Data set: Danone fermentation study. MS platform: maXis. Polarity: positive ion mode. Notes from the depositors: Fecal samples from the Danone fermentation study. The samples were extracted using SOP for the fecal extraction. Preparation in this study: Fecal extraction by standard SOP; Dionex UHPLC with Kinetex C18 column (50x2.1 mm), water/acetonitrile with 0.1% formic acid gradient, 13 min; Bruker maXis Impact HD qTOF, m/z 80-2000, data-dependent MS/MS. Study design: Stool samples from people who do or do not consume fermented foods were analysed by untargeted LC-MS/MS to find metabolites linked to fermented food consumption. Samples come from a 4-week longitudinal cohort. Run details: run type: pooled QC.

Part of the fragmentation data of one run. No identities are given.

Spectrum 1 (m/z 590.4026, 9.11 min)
mz_array <- c(587.550, 588.553, 590.401, 310.308, 588.892, 587.477, 311.308, 233.175, 466.062, 588.384, 214.937, 327.337, 81.033, 186.124, 320.176, 267.184, 306.200, 352.780)
intensity_array <- c(10000, 5508, 4568, 687, 663, 540, 411, 364, 270, 264, 258, 253, 241, 223, 223, 206, 206, 206)

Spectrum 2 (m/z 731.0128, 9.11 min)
mz_array <- c(731.013, 728.483, 727.478, 157.124, 728.999, 235.159, 729.488, 682.464, 727.965, 175.132, 87.041, 115.073, 493.534, 177.114, 365.130, 639.945, 710.996, 499.833, 337.119, 186.947, 238.955, 681.251)
intensity_array <- c(10000, 6719, 5859, 5430, 5000, 4893, 4302, 3872, 3708, 3010, 2903, 2795, 2795, 2473, 2312, 2043, 2043, 1990, 1936, 1882, 1882, 1882)

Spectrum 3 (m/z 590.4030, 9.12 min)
mz_array <- c(587.549, 588.550, 590.402, 310.310, 588.392, 117.093, 215.148, 313.203, 234.180, 588.897, 583.393, 588.838, 302.209, 97.064, 236.190, 568.404, 588.471, 553.369, 157.107, 206.141)
intensity_array <- c(10000, 4570, 4019, 859, 706, 676, 492, 404, 375, 360, 279, 279, 272, 257, 257, 250, 250, 235, 228, 228)

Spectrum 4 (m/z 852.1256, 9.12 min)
mz_array <- c(117.091, 175.133, 233.174, 808.008, 101.093, 291.215, 204.147, 850.581, 850.066, 808.988, 337.104, 791.546, 195.804, 118.095, 408.309, 483.341, 99.078, 108.087, 719.495, 806.889, 561.033, 285.842)
intensity_array <- c(10000, 9321, 6934, 4902, 2808, 2032, 1742, 1613, 1548, 1516, 1484, 1451, 1387, 1322, 1322, 1322, 1226, 1226, 1194, 1194, 1161, 1129)

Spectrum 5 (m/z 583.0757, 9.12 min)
mz_array <- c(133.085, 496.339, 215.144, 580.550, 157.106, 186.124, 494.324, 286.234, 117.088, 580.339, 81.032, 242.290, 175.126, 581.275, 411.097, 458.816, 581.421, 215.115, 487.314, 372.242, 282.243, 466.517)
intensity_array <- c(10000, 9415, 8986, 8837, 8401, 6665, 6521, 6372, 6229, 6086, 5797, 5361, 5072, 5072, 4926, 4782, 4782, 4636, 4636, 4201, 4057, 4057)

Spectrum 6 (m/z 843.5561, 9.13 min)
mz_array <- c(843.559, 841.576, 337.102, 841.083, 841.910, 87.043, 840.897, 841.238, 417.248, 820.553, 365.138, 841.686, 214.138, 509.812, 273.183, 234.173, 81.030, 800.035, 841.852, 117.090, 97.066, 176.069)
intensity_array <- c(10000, 5894, 3855, 3584, 2905, 2810, 2173, 1515, 992, 920, 721, 606, 564, 512, 502, 491, 481, 481, 460, 449, 439, 428)

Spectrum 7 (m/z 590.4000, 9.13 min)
mz_array <- c(587.548, 590.403, 588.550, 310.310, 588.405, 81.031, 309.321, 157.134, 313.201, 365.139, 554.554, 292.154, 335.343, 583.243, 135.086, 186.126, 427.257, 231.906, 588.320, 215.137, 267.174, 207.128)
intensity_array <- c(10000, 6797, 5347, 2053, 508, 414, 405, 396, 386, 358, 349, 320, 320, 320, 311, 311, 301, 282, 282, 273, 273, 264)

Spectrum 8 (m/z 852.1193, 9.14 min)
mz_array <- c(175.134, 117.090, 233.173, 807.996, 291.218, 115.074, 337.100, 850.063, 204.157, 197.138, 262.201, 365.138, 135.098, 333.235, 131.033, 320.262, 99.079, 147.113, 195.154, 320.234, 805.532, 451.862)
intensity_array <- c(10000, 5996, 4802, 2096, 1963, 1750, 1617, 1538, 1459, 1326, 1220, 1088, 1061, 1035, 981, 981, 955, 928, 928, 875, 849, 822)

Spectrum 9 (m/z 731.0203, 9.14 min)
mz_array <- c(728.496, 727.979, 728.994, 727.475, 157.122, 338.104, 175.133, 87.046, 205.134, 704.465, 337.108, 588.575, 728.563, 290.730, 322.218, 166.128, 398.143, 707.456, 704.964, 727.395, 642.454, 223.992)
intensity_array <- c(10000, 8716, 7715, 7642, 6216, 5356, 3928, 3286, 3286, 3286, 3215, 3000, 2715, 2644, 2644, 2571, 2500, 2500, 2428, 2357, 2285, 2214)

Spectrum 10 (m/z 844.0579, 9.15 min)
mz_array <- c(844.060, 841.580, 841.087, 842.091, 841.915, 87.043, 842.247, 337.107, 175.134, 365.134, 841.233, 203.125, 821.065, 233.178, 417.243, 677.410, 835.294, 840.979, 258.169, 758.516, 231.164, 821.557)
intensity_array <- c(10000, 4099, 2891, 2281, 2184, 1920, 1422, 1374, 562, 557, 530, 389, 378, 373, 357, 346, 346, 346, 297, 292, 287, 287)

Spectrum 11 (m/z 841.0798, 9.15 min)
mz_array <- c(841.088, 87.043, 337.105, 821.063, 203.124, 591.365, 338.084, 837.585, 515.326, 823.563, 337.231, 839.107, 791.528, 821.558, 820.556, 677.437, 838.611, 233.171, 379.234, 467.318, 101.093, 788.549)
intensity_array <- c(10000, 7186, 6925, 2960, 2415, 1868, 1523, 1523, 1466, 1437, 1293, 1293, 1264, 1264, 1207, 1178, 1150, 1034, 1034, 1034, 1006, 1006)

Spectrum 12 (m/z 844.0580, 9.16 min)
mz_array <- c(844.058, 841.581, 841.079, 842.078, 337.105, 87.044, 841.911, 821.055, 203.127, 842.253, 820.556, 841.232, 840.903, 81.030, 229.141, 99.080, 156.096, 821.559, 157.121, 272.179, 115.078, 338.111)
intensity_array <- c(10000, 3260, 3053, 2125, 1009, 979, 860, 782, 726, 625, 540, 532, 503, 398, 313, 309, 287, 279, 242, 242, 231, 220)

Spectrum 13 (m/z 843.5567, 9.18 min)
mz_array <- c(843.560, 841.582, 841.079, 87.043, 841.914, 821.068, 337.105, 820.552, 840.267, 841.235, 840.887, 117.089, 840.604, 822.053, 258.160, 821.575, 841.841, 229.144, 792.028, 839.607, 374.244, 203.131)
intensity_array <- c(10000, 3633, 2932, 1282, 1115, 620, 529, 508, 496, 496, 405, 369, 363, 351, 275, 269, 266, 242, 242, 236, 215, 206)

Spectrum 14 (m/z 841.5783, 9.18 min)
mz_array <- c(841.575, 87.043, 821.056, 820.545, 337.104, 839.927, 792.536, 821.552, 839.107, 145.080, 839.598, 200.125, 337.065, 531.290, 342.202, 457.277, 756.517, 591.362, 306.177, 81.030, 365.141, 319.209)
intensity_array <- c(10000, 3799, 2930, 2710, 1826, 1355, 1311, 1267, 1193, 1134, 1016, 1002, 1002, 972, 928, 869, 869, 839, 825, 810, 781, 751)

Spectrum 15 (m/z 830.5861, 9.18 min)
mz_array <- c(87.043, 117.092, 229.144, 203.126, 101.098, 200.122, 258.165, 175.131, 233.175, 261.170, 287.187, 215.143, 81.030, 115.075, 145.084, 447.290, 417.243, 88.047, 224.173, 379.243, 204.130, 291.217)
intensity_array <- c(10000, 2854, 2058, 1871, 1672, 1299, 1181, 1146, 1064, 1029, 1017, 936, 901, 889, 865, 818, 748, 737, 737, 737, 714, 667)

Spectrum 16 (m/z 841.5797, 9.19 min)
mz_array <- c(841.583, 87.044, 337.103, 838.587, 821.049, 820.549, 839.931, 117.090, 203.130, 839.571, 839.097, 81.030, 822.061, 243.155, 338.102, 190.902, 185.118, 233.174, 325.222, 821.557, 839.254, 677.456)
intensity_array <- c(10000, 6821, 2569, 1608, 1584, 1476, 1380, 1344, 1249, 1249, 1140, 1104, 1069, 972, 972, 840, 792, 708, 696, 660, 660, 624)

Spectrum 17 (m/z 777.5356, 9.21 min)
mz_array <- c(777.537, 775.066, 337.101, 117.090, 244.164, 87.042, 775.553, 81.030, 775.151, 206.141, 258.164, 429.977, 695.033, 175.144, 177.113, 698.486, 261.116, 291.161, 302.202, 610.907, 184.071, 316.208)
intensity_array <- c(10000, 2332, 1718, 1514, 1390, 1207, 1207, 1145, 1104, 1063, 1022, 920, 798, 777, 777, 716, 654, 654, 654, 654, 613, 613)

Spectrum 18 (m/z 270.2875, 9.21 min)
mz_array <- c(224.213, 190.096)
intensity_array <- c(10000, 6131)

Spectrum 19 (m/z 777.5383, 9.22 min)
mz_array <- c(777.535, 337.101, 775.566, 775.061, 117.089, 774.869, 186.122, 429.079, 521.508, 99.078, 353.239, 175.134, 206.142, 520.509, 545.372, 264.181, 277.104, 430.305, 774.570, 538.521, 87.045, 225.135)
intensity_array <- c(10000, 2325, 2094, 1694, 1661, 964, 864, 831, 748, 714, 698, 681, 681, 681, 665, 648, 648, 631, 631, 615, 598, 598)

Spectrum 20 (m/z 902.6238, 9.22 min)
mz_array <- c(902.629, 900.135, 899.626, 899.284, 587.552, 900.657, 155.150, 233.175, 365.131, 815.549, 204.148, 101.095, 815.023, 815.586, 203.121, 427.290, 899.960, 329.143, 437.124, 117.090, 173.109, 735.448)
intensity_array <- c(10000, 2084, 1780, 1710, 1686, 1499, 1007, 1007, 1007, 960, 937, 890, 867, 843, 797, 797, 797, 773, 773, 750, 750, 750)

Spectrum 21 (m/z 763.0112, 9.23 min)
mz_array <- c(763.021, 117.088, 99.079, 760.513, 760.031, 235.158, 157.123, 293.203, 365.151, 215.165, 229.144, 291.220, 545.362, 761.044, 215.180, 178.123, 302.217, 760.571, 473.675, 313.827, 760.611, 264.182)
intensity_array <- c(10000, 3465, 3171, 3040, 2615, 2516, 1896, 1831, 1700, 1569, 1504, 1504, 1504, 1406, 1307, 1275, 1275, 1275, 1242, 1210, 1210, 1176)

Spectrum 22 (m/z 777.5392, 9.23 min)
mz_array <- c(777.537, 775.066, 233.171, 81.030, 87.042, 157.125, 371.253, 377.258, 757.518, 187.131, 337.102, 705.452, 775.560, 186.138, 229.141, 520.516, 211.212, 573.936, 215.159, 336.196, 460.805, 190.901)
intensity_array <- c(10000, 2128, 1443, 1057, 953, 953, 759, 699, 699, 685, 670, 640, 625, 610, 595, 565, 551, 551, 536, 536, 536, 521)

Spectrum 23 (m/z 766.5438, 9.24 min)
mz_array <- c(763.508, 764.186, 764.520, 763.008, 764.853, 762.513, 157.120, 764.017, 763.873, 99.082, 117.090, 337.103, 293.201, 81.032, 233.173, 159.139, 315.179, 248.157, 764.690, 604.162, 87.046, 115.074)
intensity_array <- c(10000, 7070, 6948, 6577, 4070, 3896, 3872, 3599, 1812, 1687, 1613, 1415, 1389, 1340, 1340, 1216, 1116, 992, 992, 943, 918, 869)

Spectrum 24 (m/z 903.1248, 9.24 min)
mz_array <- c(903.130, 901.600, 900.150, 899.629, 215.145, 233.179, 900.659, 901.144, 901.105, 244.168, 899.550, 392.012, 475.376, 273.202, 331.207, 349.256, 337.104, 815.535, 815.899, 82.035, 884.605, 251.193)
intensity_array <- c(10000, 2088, 1735, 1523, 833, 833, 677, 677, 649, 635, 635, 607, 607, 593, 578, 578, 522, 522, 494, 480, 480, 465)

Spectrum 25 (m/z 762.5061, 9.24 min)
mz_array <- c(762.509, 99.081, 760.034, 365.135, 760.522, 177.116, 206.144, 157.122, 739.504, 469.307, 117.089, 235.160, 115.073, 215.163, 264.176, 337.104, 81.031, 423.254, 190.904, 175.132, 370.237, 293.227)
intensity_array <- c(10000, 2893, 2664, 2413, 2222, 2164, 1954, 1648, 1648, 1514, 1207, 1092, 1035, 1035, 1016, 920, 900, 900, 804, 786, 747, 709)

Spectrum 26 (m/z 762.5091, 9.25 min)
mz_array <- c(762.511, 760.532, 157.121, 101.069, 235.163, 175.132, 760.021, 233.172, 206.141, 215.162, 739.495, 99.081, 264.187, 740.014, 322.221, 117.090, 365.148, 314.206, 244.168, 470.315, 759.532, 360.244)
intensity_array <- c(10000, 2798, 2556, 1796, 1658, 1503, 1503, 1469, 1382, 1295, 1295, 1191, 1157, 1053, 950, 795, 777, 708, 674, 656, 656, 639)

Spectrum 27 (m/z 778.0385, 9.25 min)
mz_array <- c(778.036, 775.557, 775.051, 776.057, 157.120, 117.089, 271.238, 302.212, 284.303, 175.137, 693.986, 322.233, 774.571, 87.042, 337.108, 389.261, 322.727, 505.871, 365.145, 244.165, 757.019, 313.009)
intensity_array <- c(10000, 2271, 1281, 1135, 946, 917, 771, 742, 714, 699, 655, 640, 626, 611, 611, 597, 582, 582, 568, 553, 553, 539)

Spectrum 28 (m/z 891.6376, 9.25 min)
mz_array <- c(117.090, 233.174, 175.133, 115.075, 273.184, 215.145, 81.032, 842.246, 244.165, 360.245, 99.079, 159.146, 302.215, 337.100, 447.297, 214.145, 299.307, 190.898, 465.348, 680.452, 203.123, 403.771)
intensity_array <- c(10000, 5786, 4419, 4348, 4075, 3152, 2603, 2500, 2466, 2054, 1986, 1918, 1849, 1747, 1713, 1576, 1506, 1404, 1370, 1370, 1301, 1301)

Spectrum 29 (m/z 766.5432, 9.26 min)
mz_array <- c(763.016, 763.514, 762.512, 764.859, 764.523, 763.846, 117.091, 87.045, 764.185, 764.023, 206.145, 337.106, 99.080, 157.123, 235.163, 371.239, 526.033, 643.453, 740.542, 81.030, 348.767, 233.176)
intensity_array <- c(10000, 8101, 8042, 4573, 4207, 3469, 3372, 3218, 3120, 2637, 2384, 1996, 1841, 1764, 1473, 1454, 1066, 1008, 988, 969, 969, 930)

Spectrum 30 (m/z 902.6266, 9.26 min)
mz_array <- c(902.629, 900.141, 900.646, 117.092, 899.140, 337.105, 186.126, 899.612, 899.262, 587.539, 900.077, 176.136, 892.595, 503.304, 429.287, 175.133, 101.070, 740.011, 786.024, 360.258, 866.367, 898.967)
intensity_array <- c(10000, 2286, 1522, 806, 547, 464, 423, 382, 359, 329, 317, 288, 276, 259, 241, 235, 212, 212, 212, 206, 206, 206)
